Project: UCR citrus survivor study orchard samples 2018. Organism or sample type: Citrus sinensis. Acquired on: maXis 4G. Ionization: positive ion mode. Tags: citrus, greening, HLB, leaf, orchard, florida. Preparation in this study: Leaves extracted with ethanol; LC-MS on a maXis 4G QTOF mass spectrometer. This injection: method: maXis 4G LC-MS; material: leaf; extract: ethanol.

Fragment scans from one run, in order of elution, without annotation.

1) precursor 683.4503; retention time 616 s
mz_array = [95.085, 109.100, 141.092, 229.088, 271.120, 323.151, 333.202, 335.254, 336.261, 341.235, 349.199, 350.201, 390.241, 405.229, 406.237, 502.778, 507.837, 555.371, 641.237, 681.358, 681.427, 683.450]
intensity_array = [7, 7, 7, 11, 7, 9, 7, 25, 14, 9, 279, 50, 7, 61, 11, 8, 7, 8, 8, 12, 28, 999]

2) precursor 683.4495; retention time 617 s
mz_array = [137.059, 162.139, 221.116, 229.085, 334.205, 335.256, 336.257, 349.200, 350.201, 351.200, 371.214, 405.221, 406.230, 407.239, 531.427, 569.379, 635.159, 635.296, 680.472, 681.329, 681.434, 683.449]
intensity_array = [10, 9, 10, 20, 8, 15, 9, 189, 54, 13, 9, 102, 43, 12, 11, 10, 10, 16, 9, 11, 63, 999]

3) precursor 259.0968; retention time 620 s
mz_array = [128.061, 161.061, 175.038, 185.058, 188.071, 189.053, 201.057, 205.048, 211.073, 213.053, 216.077, 217.048, 217.083, 226.064, 227.072, 228.074, 229.050, 230.052, 243.064, 244.074, 245.081, 259.098]
intensity_array = [21, 33, 13, 21, 13, 55, 54, 42, 13, 36, 15, 55, 18, 12, 105, 19, 271, 47, 41, 35, 23, 999]

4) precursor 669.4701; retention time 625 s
mz_array = [123.045, 144.100, 173.142, 215.145, 253.135, 319.230, 333.246, 373.232, 375.252, 411.110, 412.106, 418.182, 421.246, 431.196, 491.226, 566.290, 567.286, 613.940, 666.438, 667.317, 667.434, 669.468]
intensity_array = [140, 120, 153, 134, 164, 266, 131, 194, 175, 183, 167, 172, 172, 134, 140, 356, 282, 131, 315, 473, 312, 999]

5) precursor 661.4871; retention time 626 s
mz_array = [81.074, 99.083, 117.090, 172.216, 219.179, 315.194, 316.200, 346.126, 351.247, 371.218, 381.246, 422.227, 509.666, 529.383, 532.785, 637.509, 641.401, 657.909, 658.274, 659.277, 659.412, 661.486]
intensity_array = [30, 29, 25, 25, 27, 148, 51, 27, 27, 86, 23, 32, 24, 26, 26, 25, 27, 37, 64, 73, 31, 999]

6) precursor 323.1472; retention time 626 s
mz_array = [114.960, 155.087, 169.062, 171.118, 187.035, 194.096, 197.084, 203.176, 210.063, 221.080, 227.062, 242.198, 265.111, 269.184, 280.848, 281.081, 282.089, 299.201, 299.701, 321.143, 321.242, 323.147]
intensity_array = [46, 94, 52, 59, 51, 51, 62, 47, 56, 64, 47, 70, 67, 46, 50, 139, 51, 89, 164, 52, 83, 999]

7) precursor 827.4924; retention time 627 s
mz_array = [125.006, 184.071, 184.887, 219.170, 301.211, 313.272, 332.188, 349.235, 451.193, 519.289, 521.312, 531.257, 549.267, 550.270, 587.459, 729.425, 730.423, 759.410, 809.480, 810.480, 825.470, 827.493]
intensity_array = [31, 117, 47, 32, 36, 59, 32, 43, 60, 87, 51, 87, 87, 35, 34, 48, 32, 31, 108, 41, 43, 999]

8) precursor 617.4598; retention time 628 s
mz_array = [81.072, 110.034, 131.963, 163.121, 186.992, 221.155, 231.211, 246.185, 263.186, 267.944, 294.984, 295.112, 331.949, 394.309, 452.202, 457.191, 461.222, 491.377, 585.420, 615.400, 615.464, 617.461]
intensity_array = [51, 59, 57, 51, 55, 79, 83, 61, 55, 99, 51, 54, 90, 63, 72, 128, 83, 84, 63, 97, 58, 999]

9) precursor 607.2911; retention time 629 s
mz_array = [81.071, 203.075, 235.170, 275.202, 349.141, 349.245, 350.246, 417.208, 432.183, 434.249, 445.200, 447.219, 448.223, 461.241, 534.257, 563.302, 564.307, 586.359, 587.460, 604.451, 605.446, 607.294]
intensity_array = [102, 87, 91, 161, 130, 124, 119, 88, 127, 108, 107, 367, 155, 169, 115, 999, 355, 91, 206, 96, 91, 716]

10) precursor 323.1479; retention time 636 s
mz_array = [105.071, 108.095, 150.841, 153.052, 177.099, 183.083, 189.982, 197.182, 211.080, 217.056, 219.018, 231.105, 241.043, 241.063, 243.221, 270.093, 280.056, 281.080, 285.106, 297.120, 321.145, 323.146]
intensity_array = [67, 54, 53, 67, 48, 93, 61, 56, 94, 61, 48, 54, 51, 54, 54, 58, 56, 336, 96, 82, 77, 999]

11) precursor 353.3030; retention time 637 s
mz_array = [75.028, 77.006, 81.074, 95.073, 117.074, 165.086, 177.974, 193.094, 213.019, 222.997, 227.231, 242.986, 263.139, 265.137, 267.213, 312.196, 313.288, 321.140, 331.303, 351.141, 351.788, 353.304]
intensity_array = [23, 20, 40, 29, 41, 19, 29, 23, 20, 19, 21, 25, 20, 23, 21, 27, 23, 51, 121, 21, 29, 999]

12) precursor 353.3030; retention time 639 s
mz_array = [80.948, 95.016, 113.079, 127.084, 142.077, 147.082, 158.978, 205.041, 209.189, 217.049, 230.147, 251.176, 251.715, 297.061, 312.074, 313.305, 331.310, 332.301, 349.159, 349.316, 351.147, 353.304]
intensity_array = [16, 19, 42, 19, 16, 20, 26, 25, 16, 23, 18, 18, 16, 17, 20, 26, 105, 23, 21, 18, 28, 999]

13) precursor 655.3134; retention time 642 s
mz_array = [421.244, 440.226, 448.221, 449.202, 450.226, 451.211, 460.194, 465.230, 476.229, 503.232, 549.287, 566.288, 567.288, 575.264, 577.272, 613.307, 614.296, 614.320, 651.315, 652.317, 653.293, 655.317]
intensity_array = [219, 214, 242, 209, 170, 291, 178, 427, 175, 167, 209, 185, 206, 330, 173, 672, 193, 214, 209, 592, 979, 999]

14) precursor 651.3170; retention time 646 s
mz_array = [407.223, 422.246, 450.272, 475.213, 476.225, 477.230, 489.234, 504.261, 535.271, 559.266, 575.266, 576.261, 578.288, 579.290, 581.384, 605.281, 606.287, 607.330, 608.330, 622.291, 649.301, 651.315]
intensity_array = [323, 243, 164, 141, 175, 221, 90, 90, 102, 144, 152, 92, 609, 201, 111, 193, 114, 474, 119, 111, 278, 999]

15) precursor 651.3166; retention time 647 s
mz_array = [407.224, 421.237, 422.251, 435.245, 445.205, 474.201, 475.205, 476.218, 477.228, 489.232, 535.274, 559.262, 560.271, 575.267, 577.268, 578.289, 579.289, 605.270, 607.333, 608.332, 649.302, 651.317]
intensity_array = [434, 265, 268, 164, 135, 151, 223, 356, 192, 319, 142, 270, 150, 487, 274, 818, 357, 307, 285, 171, 615, 999]

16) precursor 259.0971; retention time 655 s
mz_array = [155.059, 161.060, 171.079, 185.062, 189.057, 201.055, 202.027, 202.060, 203.031, 205.050, 213.053, 216.041, 217.049, 219.053, 227.069, 228.069, 229.051, 230.052, 231.063, 243.068, 244.072, 259.097]
intensity_array = [12, 32, 19, 13, 26, 63, 20, 13, 31, 86, 54, 11, 38, 15, 127, 27, 272, 28, 31, 23, 47, 999]

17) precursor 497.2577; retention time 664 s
mz_array = [85.030, 91.039, 97.030, 149.133, 157.019, 163.145, 167.006, 174.988, 179.037, 189.006, 225.046, 227.055, 243.207, 279.001, 279.089, 281.088, 332.156, 335.150, 335.255, 337.154, 381.034, 495.261]
intensity_array = [929, 405, 429, 359, 289, 277, 252, 607, 293, 735, 999, 367, 252, 268, 359, 326, 475, 619, 834, 285, 264, 487]

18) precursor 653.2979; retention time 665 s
mz_array = [266.282, 385.161, 421.242, 436.183, 436.220, 465.238, 473.236, 479.207, 488.264, 492.211, 493.217, 559.272, 560.276, 594.290, 595.283, 603.273, 614.451, 633.301, 634.290, 650.464, 651.313, 653.294]
intensity_array = [102, 97, 117, 109, 218, 120, 112, 234, 133, 206, 232, 174, 154, 356, 198, 127, 128, 184, 145, 130, 759, 999]

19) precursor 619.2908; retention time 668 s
mz_array = [428.195, 430.220, 443.227, 445.205, 445.238, 446.208, 459.254, 473.234, 474.242, 487.248, 488.255, 503.246, 531.239, 531.272, 532.244, 559.274, 561.287, 591.266, 616.445, 616.474, 617.486, 619.291]
intensity_array = [33, 43, 33, 37, 61, 34, 54, 68, 54, 149, 65, 45, 61, 34, 58, 40, 127, 56, 50, 71, 94, 999]

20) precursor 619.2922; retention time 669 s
mz_array = [259.208, 431.215, 432.195, 433.238, 445.200, 445.240, 446.215, 447.219, 459.220, 460.226, 461.232, 462.235, 487.245, 488.248, 505.215, 533.255, 559.263, 561.286, 562.292, 616.473, 617.482, 619.291]
intensity_array = [128, 176, 169, 184, 124, 112, 229, 256, 160, 414, 358, 120, 246, 129, 124, 350, 176, 980, 238, 172, 147, 999]

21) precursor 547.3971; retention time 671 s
mz_array = [81.072, 123.117, 133.100, 146.012, 182.027, 254.156, 269.138, 298.350, 390.182, 421.333, 423.330, 429.742, 452.357, 464.160, 486.368, 521.259, 544.420, 545.208, 545.360, 545.407, 545.465, 547.397]
intensity_array = [102, 110, 107, 104, 96, 99, 137, 142, 102, 230, 147, 131, 121, 110, 99, 96, 96, 104, 110, 206, 179, 999]

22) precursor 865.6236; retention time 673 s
mz_array = [107.965, 184.073, 190.997, 200.115, 258.189, 293.098, 300.751, 337.279, 399.149, 491.158, 494.095, 621.326, 640.792, 643.294, 643.456, 671.486, 726.491, 838.994, 861.508, 862.775, 863.504, 865.621]
intensity_array = [15, 35, 14, 15, 17, 17, 14, 23, 24, 16, 14, 37, 18, 46, 17, 15, 18, 16, 26, 18, 39, 999]

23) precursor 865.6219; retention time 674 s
mz_array = [85.102, 123.052, 184.072, 190.926, 269.075, 407.183, 459.215, 475.177, 483.345, 621.301, 641.513, 643.292, 644.313, 678.212, 678.246, 799.345, 861.577, 862.578, 863.486, 863.548, 863.723, 865.624]
intensity_array = [23, 21, 37, 23, 22, 22, 31, 24, 22, 52, 29, 108, 27, 21, 26, 26, 34, 27, 28, 59, 25, 999]

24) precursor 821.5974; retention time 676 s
mz_array = [123.049, 175.145, 184.072, 263.241, 295.083, 313.271, 338.275, 481.359, 483.356, 485.361, 486.368, 489.281, 538.407, 553.236, 564.571, 575.515, 817.657, 818.543, 818.603, 819.322, 819.518, 821.594]
intensity_array = [23, 47, 32, 49, 23, 29, 26, 25, 78, 242, 57, 26, 24, 27, 24, 23, 24, 29, 26, 22, 23, 999]

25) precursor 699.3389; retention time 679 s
mz_array = [293.135, 300.278, 360.324, 361.332, 423.214, 451.230, 455.241, 478.235, 481.264, 524.278, 525.286, 537.248, 552.275, 626.314, 627.325, 653.292, 654.310, 655.351, 656.354, 696.684, 697.698, 699.337]
intensity_array = [104, 103, 999, 239, 133, 107, 110, 133, 109, 184, 213, 138, 245, 145, 128, 518, 254, 273, 232, 293, 199, 384]

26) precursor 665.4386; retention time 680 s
mz_array = [135.116, 264.265, 331.182, 333.205, 335.261, 337.276, 436.190, 445.202, 445.241, 447.260, 459.216, 465.233, 492.244, 493.222, 537.260, 551.262, 594.282, 595.280, 604.256, 605.317, 621.297, 665.439]
intensity_array = [65, 86, 72, 244, 85, 87, 64, 98, 78, 75, 137, 87, 62, 106, 71, 61, 248, 72, 61, 62, 65, 999]

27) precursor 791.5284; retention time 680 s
mz_array = [135.119, 179.144, 184.072, 207.106, 233.186, 237.185, 277.223, 281.186, 337.272, 338.268, 340.096, 346.159, 359.173, 455.373, 613.483, 614.488, 625.445, 733.542, 788.394, 789.485, 789.677, 791.519]
intensity_array = [188, 117, 999, 138, 91, 95, 93, 114, 188, 151, 99, 88, 99, 93, 149, 183, 145, 142, 119, 291, 151, 818]

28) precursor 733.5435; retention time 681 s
mz_array = [93.072, 114.136, 135.114, 151.078, 181.054, 291.194, 298.127, 301.223, 328.143, 405.235, 475.354, 481.464, 559.231, 577.433, 603.553, 670.480, 707.177, 730.482, 731.296, 731.432, 731.523, 733.542]
intensity_array = [15, 15, 20, 22, 15, 18, 17, 15, 20, 16, 16, 17, 16, 16, 16, 17, 16, 26, 18, 19, 23, 999]

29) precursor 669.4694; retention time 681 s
mz_array = [333.204, 334.205, 337.284, 389.232, 421.236, 423.220, 424.219, 436.233, 437.232, 438.240, 465.229, 479.207, 492.214, 493.222, 594.288, 595.290, 596.286, 603.262, 666.443, 667.312, 667.443, 669.471]
intensity_array = [243, 91, 45, 87, 73, 117, 53, 44, 68, 45, 94, 49, 77, 79, 233, 155, 53, 53, 161, 570, 70, 999]

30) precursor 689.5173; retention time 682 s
mz_array = [150.102, 155.108, 176.979, 207.100, 214.136, 219.223, 221.108, 257.042, 262.252, 280.262, 351.228, 408.272, 419.310, 442.248, 475.361, 510.684, 616.718, 686.277, 686.570, 687.484, 687.543, 689.519]
intensity_array = [8, 8, 8, 7, 8, 8, 8, 8, 7, 13, 14, 8, 27, 8, 10, 8, 9, 8, 8, 30, 20, 999]

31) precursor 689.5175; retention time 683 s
mz_array = [155.087, 197.075, 203.065, 217.109, 249.113, 279.142, 285.133, 308.301, 337.747, 395.201, 419.313, 473.373, 475.286, 477.387, 537.250, 565.604, 584.227, 686.452, 686.529, 687.510, 687.579, 689.519]
intensity_array = [16, 41, 15, 20, 21, 14, 14, 19, 15, 14, 24, 14, 16, 14, 20, 15, 15, 30, 19, 34, 19, 999]

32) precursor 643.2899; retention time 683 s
mz_array = [87.043, 89.058, 133.087, 183.142, 197.222, 221.141, 271.256, 332.182, 345.165, 403.361, 489.201, 543.027, 570.855, 582.268, 623.505, 625.450, 640.525, 640.618, 641.305, 641.361, 641.543, 643.289]
intensity_array = [17, 30, 23, 20, 18, 31, 26, 18, 24, 19, 18, 18, 25, 17, 34, 21, 30, 24, 44, 23, 29, 999]

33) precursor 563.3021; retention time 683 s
mz_array = [210.088, 229.092, 390.179, 404.204, 405.204, 406.208, 419.221, 433.203, 434.203, 434.254, 435.254, 447.220, 448.222, 461.232, 478.217, 507.277, 535.265, 535.291, 560.523, 561.351, 561.404, 563.302]
intensity_array = [20, 21, 29, 43, 36, 40, 94, 68, 23, 48, 51, 81, 55, 43, 20, 34, 63, 52, 25, 38, 32, 999]

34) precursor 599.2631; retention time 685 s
mz_array = [89.059, 483.184, 484.186, 498.206, 499.199, 571.232, 572.240, 596.593, 597.413, 597.453, 599.263]
intensity_array = [6, 37, 7, 16, 7, 15, 8, 5, 6, 5, 999]

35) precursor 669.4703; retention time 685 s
mz_array = [223.090, 333.207, 334.206, 335.153, 335.186, 335.219, 337.270, 389.231, 390.233, 391.246, 392.252, 411.098, 411.119, 418.254, 571.398, 666.440, 666.497, 666.646, 666.679, 667.318, 667.459, 669.471]
intensity_array = [36, 154, 43, 21, 36, 243, 40, 65, 21, 77, 21, 22, 19, 21, 29, 196, 33, 29, 25, 39, 128, 999]

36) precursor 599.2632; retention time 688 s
mz_array = [109.027, 122.067, 133.065, 137.057, 165.089, 206.894, 259.097, 313.305, 325.095, 327.226, 327.247, 341.157, 356.144, 460.332, 488.402, 498.205, 499.198, 500.207, 597.443, 597.489, 597.607, 599.264]
intensity_array = [26, 39, 26, 47, 30, 28, 42, 31, 38, 26, 26, 29, 34, 29, 34, 30, 29, 27, 40, 79, 31, 999]

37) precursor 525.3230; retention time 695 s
mz_array = [80.947, 123.045, 136.087, 181.074, 187.154, 209.082, 237.078, 262.220, 396.002, 416.862, 466.874, 481.241, 484.357, 485.355, 505.414, 509.897, 522.336, 522.601, 523.252, 523.296, 523.586, 525.323]
intensity_array = [9, 11, 6, 6, 8, 7, 6, 6, 8, 8, 7, 8, 7, 9, 7, 7, 6, 22, 8, 10, 11, 999]

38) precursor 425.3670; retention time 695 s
mz_array = [85.029, 95.086, 111.085, 111.118, 123.119, 135.118, 147.117, 151.079, 159.117, 191.181, 201.164, 217.197, 219.171, 231.214, 237.105, 287.271, 295.154, 301.288, 385.730, 409.383, 423.237, 425.365]
intensity_array = [53, 87, 47, 59, 92, 67, 78, 51, 79, 74, 85, 42, 50, 104, 43, 61, 50, 57, 44, 59, 52, 999]

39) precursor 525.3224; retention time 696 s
mz_array = [105.072, 145.104, 149.137, 163.069, 198.083, 199.039, 200.942, 215.143, 247.103, 255.063, 263.126, 277.186, 321.189, 325.174, 480.885, 483.363, 484.354, 507.383, 522.598, 523.333, 523.600, 525.322]
intensity_array = [21, 25, 27, 20, 29, 20, 20, 28, 20, 21, 21, 20, 31, 24, 22, 27, 21, 21, 53, 21, 67, 999]

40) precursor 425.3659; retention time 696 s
mz_array = [121.099, 123.042, 138.016, 173.139, 180.107, 181.077, 215.189, 227.182, 231.206, 233.190, 237.111, 243.286, 267.120, 269.224, 275.243, 301.294, 335.152, 353.240, 363.173, 409.386, 423.356, 425.362]
intensity_array = [88, 94, 78, 61, 64, 66, 101, 120, 102, 66, 133, 62, 69, 69, 70, 175, 67, 69, 70, 70, 77, 999]

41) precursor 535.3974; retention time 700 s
mz_array = [123.040, 123.117, 161.093, 167.074, 185.100, 198.877, 200.118, 207.143, 251.093, 257.176, 279.153, 281.076, 282.284, 313.274, 470.374, 489.769, 507.122, 519.406, 520.405, 533.256, 533.462, 535.397]
intensity_array = [64, 80, 46, 48, 48, 41, 50, 69, 63, 80, 48, 106, 93, 72, 42, 43, 50, 77, 80, 79, 81, 999]

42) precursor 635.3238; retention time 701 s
mz_array = [417.211, 419.187, 433.203, 433.236, 446.209, 447.212, 460.218, 461.232, 463.232, 533.250, 535.260, 535.300, 561.287, 563.297, 564.294, 601.458, 615.517, 633.146, 633.381, 633.452, 633.484, 635.325]
intensity_array = [81, 127, 62, 86, 60, 124, 110, 97, 67, 73, 69, 94, 166, 79, 62, 92, 67, 80, 70, 147, 176, 999]

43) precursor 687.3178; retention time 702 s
mz_array = [139.061, 141.133, 149.000, 171.118, 172.118, 197.072, 262.030, 484.224, 509.195, 527.204, 542.225, 543.244, 560.475, 641.270, 642.279, 643.291, 684.386, 684.480, 685.436, 685.494, 685.656, 687.321]
intensity_array = [100, 96, 94, 92, 87, 100, 94, 117, 104, 285, 121, 129, 148, 160, 206, 256, 92, 173, 187, 185, 92, 999]

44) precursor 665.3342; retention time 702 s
mz_array = [81.031, 153.932, 184.121, 239.122, 264.271, 279.291, 280.306, 282.283, 283.291, 300.284, 473.233, 542.387, 549.294, 559.275, 560.274, 561.281, 587.274, 588.257, 619.289, 620.302, 663.479, 665.331]
intensity_array = [128, 139, 133, 190, 179, 125, 182, 131, 125, 148, 250, 167, 227, 607, 429, 136, 150, 150, 332, 315, 241, 999]

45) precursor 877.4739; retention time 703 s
mz_array = [85.033, 168.017, 179.067, 195.103, 211.098, 223.978, 225.019, 228.982, 264.275, 269.114, 270.985, 329.026, 459.219, 583.255, 621.233, 622.243, 655.262, 670.752, 861.465, 873.169, 874.595, 877.475]
intensity_array = [44, 62, 45, 61, 64, 50, 44, 58, 55, 44, 65, 163, 40, 178, 186, 80, 52, 43, 47, 45, 69, 999]

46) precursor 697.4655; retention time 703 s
mz_array = [107.085, 119.087, 121.060, 176.135, 182.132, 183.042, 205.205, 269.974, 291.125, 294.316, 296.293, 300.292, 318.308, 363.211, 467.374, 575.508, 653.302, 679.783, 683.516, 695.427, 695.492, 695.549]
intensity_array = [370, 413, 405, 353, 379, 422, 344, 362, 387, 405, 370, 491, 362, 603, 551, 379, 405, 353, 405, 508, 999, 586]

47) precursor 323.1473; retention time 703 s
mz_array = [80.949, 137.124, 159.041, 167.086, 168.073, 174.104, 193.091, 200.044, 210.062, 211.086, 215.066, 220.024, 235.129, 241.051, 255.101, 261.896, 281.085, 282.086, 306.265, 311.131, 321.149, 323.147]
intensity_array = [79, 58, 64, 68, 53, 69, 58, 71, 69, 107, 66, 71, 62, 218, 54, 58, 137, 60, 73, 69, 51, 999]

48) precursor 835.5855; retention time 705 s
mz_array = [157.103, 184.074, 187.035, 369.186, 373.238, 599.262, 611.462, 612.465, 612.509, 671.538, 672.536, 673.556, 814.808, 831.592, 831.705, 832.578, 832.689, 832.764, 833.486, 833.580, 833.681, 835.585]
intensity_array = [35, 387, 91, 48, 57, 47, 167, 120, 41, 533, 260, 71, 43, 56, 60, 37, 56, 36, 76, 109, 39, 999]

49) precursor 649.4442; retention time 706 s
mz_array = [79.053, 81.069, 112.075, 213.045, 275.206, 313.275, 315.191, 316.193, 333.206, 334.206, 335.265, 336.257, 371.221, 372.216, 390.232, 618.040, 645.474, 646.474, 647.318, 647.401, 647.479, 649.446]
intensity_array = [19, 21, 18, 18, 20, 22, 338, 60, 39, 22, 31, 20, 107, 18, 23, 20, 26, 329, 29, 28, 121, 999]

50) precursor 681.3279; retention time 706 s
mz_array = [282.281, 365.153, 420.233, 503.209, 503.246, 504.250, 549.287, 550.287, 554.518, 557.454, 558.465, 565.300, 593.278, 594.290, 595.282, 635.291, 636.290, 677.549, 678.542, 678.676, 679.533, 681.331]
intensity_array = [102, 86, 120, 73, 331, 156, 286, 178, 98, 152, 101, 70, 387, 208, 75, 155, 108, 121, 158, 116, 81, 999]

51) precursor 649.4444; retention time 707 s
mz_array = [237.114, 265.283, 266.279, 282.280, 284.291, 315.195, 316.203, 333.203, 334.210, 335.261, 371.219, 391.244, 433.784, 519.400, 520.411, 645.469, 646.363, 646.474, 647.321, 647.416, 647.479, 649.443]
intensity_array = [14, 12, 11, 12, 11, 196, 14, 33, 23, 25, 51, 21, 11, 17, 27, 46, 16, 431, 11, 12, 142, 999]

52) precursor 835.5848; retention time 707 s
mz_array = [181.113, 184.075, 187.037, 248.137, 253.107, 275.205, 283.122, 369.190, 373.233, 575.504, 611.465, 671.538, 672.543, 673.551, 674.545, 819.585, 832.524, 832.687, 833.578, 833.640, 833.717, 835.586]
intensity_array = [37, 257, 95, 38, 39, 58, 40, 40, 58, 55, 46, 787, 302, 122, 51, 41, 39, 53, 121, 65, 72, 999]

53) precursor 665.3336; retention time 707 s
mz_array = [163.148, 250.149, 254.249, 264.272, 279.155, 429.097, 433.198, 447.214, 476.219, 535.228, 541.391, 576.276, 577.277, 593.270, 604.258, 636.296, 637.289, 662.474, 662.960, 663.337, 663.486, 665.335]
intensity_array = [87, 50, 65, 128, 57, 75, 57, 61, 169, 53, 84, 155, 50, 60, 60, 116, 104, 166, 59, 65, 99, 999]

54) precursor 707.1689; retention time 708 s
mz_array = [149.043, 207.037, 223.067, 226.040, 268.003, 268.993, 281.054, 282.053, 282.287, 285.007, 286.012, 287.009, 299.056, 300.058, 369.151, 371.094, 373.096, 451.359, 649.432, 664.111, 704.350, 707.171]
intensity_array = [45, 32, 47, 37, 30, 27, 29, 36, 33, 41, 39, 55, 39, 27, 26, 44, 44, 52, 36, 26, 38, 999]

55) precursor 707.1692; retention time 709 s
mz_array = [223.063, 225.039, 266.999, 283.051, 285.004, 296.298, 298.086, 299.064, 357.067, 358.066, 371.105, 372.104, 373.098, 429.090, 431.093, 579.496, 703.511, 703.562, 704.452, 705.358, 705.440, 707.168]
intensity_array = [33, 18, 30, 28, 25, 17, 20, 17, 33, 24, 36, 27, 41, 20, 21, 18, 18, 17, 20, 17, 34, 999]

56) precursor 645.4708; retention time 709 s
mz_array = [83.048, 97.103, 123.042, 137.132, 138.068, 197.062, 197.084, 233.195, 333.203, 371.219, 389.232, 390.241, 391.249, 445.302, 519.352, 519.406, 520.406, 545.250, 559.395, 643.309, 643.492, 645.476]
intensity_array = [76, 47, 64, 99, 45, 49, 44, 43, 109, 54, 169, 65, 54, 51, 56, 300, 175, 46, 49, 72, 109, 999]

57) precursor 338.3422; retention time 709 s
mz_array = [83.086, 85.063, 97.065, 97.100, 100.076, 109.098, 111.118, 114.091, 121.072, 121.101, 123.120, 125.097, 135.116, 149.137, 155.000, 169.047, 177.171, 223.093, 225.144, 234.023, 303.319, 338.340]
intensity_array = [135, 73, 94, 102, 67, 148, 77, 71, 67, 138, 67, 71, 69, 111, 83, 98, 71, 81, 69, 73, 67, 999]

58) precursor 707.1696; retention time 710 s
mz_array = [176.130, 207.030, 233.978, 244.988, 281.085, 296.302, 306.323, 310.297, 343.172, 359.023, 441.212, 461.187, 487.381, 579.997, 583.463, 589.229, 685.413, 704.508, 704.561, 705.358, 705.523, 707.169]
intensity_array = [154, 154, 150, 150, 178, 154, 198, 230, 154, 182, 235, 158, 150, 166, 198, 194, 158, 198, 230, 182, 291, 999]

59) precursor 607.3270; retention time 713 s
mz_array = [121.099, 403.190, 405.215, 423.375, 433.204, 447.212, 448.219, 449.232, 461.229, 462.204, 462.244, 474.241, 491.247, 533.270, 550.303, 561.287, 562.294, 578.293, 605.303, 605.397, 605.453, 607.327]
intensity_array = [114, 94, 73, 102, 91, 111, 97, 81, 174, 90, 106, 100, 98, 72, 76, 639, 178, 85, 135, 91, 108, 999]

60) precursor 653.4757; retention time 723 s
mz_array = [83.069, 95.085, 123.116, 137.059, 252.276, 255.122, 255.299, 264.268, 277.183, 282.280, 283.282, 284.292, 317.206, 337.273, 396.426, 589.362, 610.974, 634.679, 651.287, 651.350, 651.459, 653.476]
intensity_array = [44, 41, 55, 78, 61, 52, 39, 59, 37, 59, 51, 61, 68, 46, 147, 40, 39, 41, 38, 87, 396, 999]

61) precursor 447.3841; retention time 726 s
mz_array = [83.051, 95.083, 99.041, 99.113, 125.096, 133.067, 135.081, 139.076, 149.136, 163.079, 179.073, 181.087, 194.167, 317.278, 341.030, 416.358, 430.379, 433.121, 444.420, 445.366, 445.423, 447.387]
intensity_array = [53, 53, 47, 43, 58, 44, 64, 133, 42, 43, 92, 73, 41, 50, 53, 115, 51, 42, 255, 298, 136, 999]

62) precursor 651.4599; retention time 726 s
mz_array = [81.069, 123.049, 221.123, 230.050, 259.214, 266.285, 282.281, 284.293, 293.124, 296.303, 317.213, 327.161, 335.255, 341.304, 351.175, 373.234, 387.201, 635.317, 648.530, 649.283, 649.465, 651.458]
intensity_array = [45, 45, 72, 47, 50, 97, 83, 50, 79, 50, 140, 50, 84, 47, 44, 77, 45, 50, 65, 55, 46, 999]

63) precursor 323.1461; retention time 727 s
mz_array = [83.011, 101.058, 120.086, 140.998, 150.096, 209.079, 213.025, 213.061, 235.130, 237.137, 239.072, 241.050, 255.068, 261.894, 265.114, 277.926, 281.083, 297.116, 301.041, 321.153, 321.244, 323.145]
intensity_array = [69, 78, 94, 69, 75, 88, 73, 183, 107, 84, 90, 212, 111, 136, 73, 117, 149, 118, 76, 73, 99, 999]
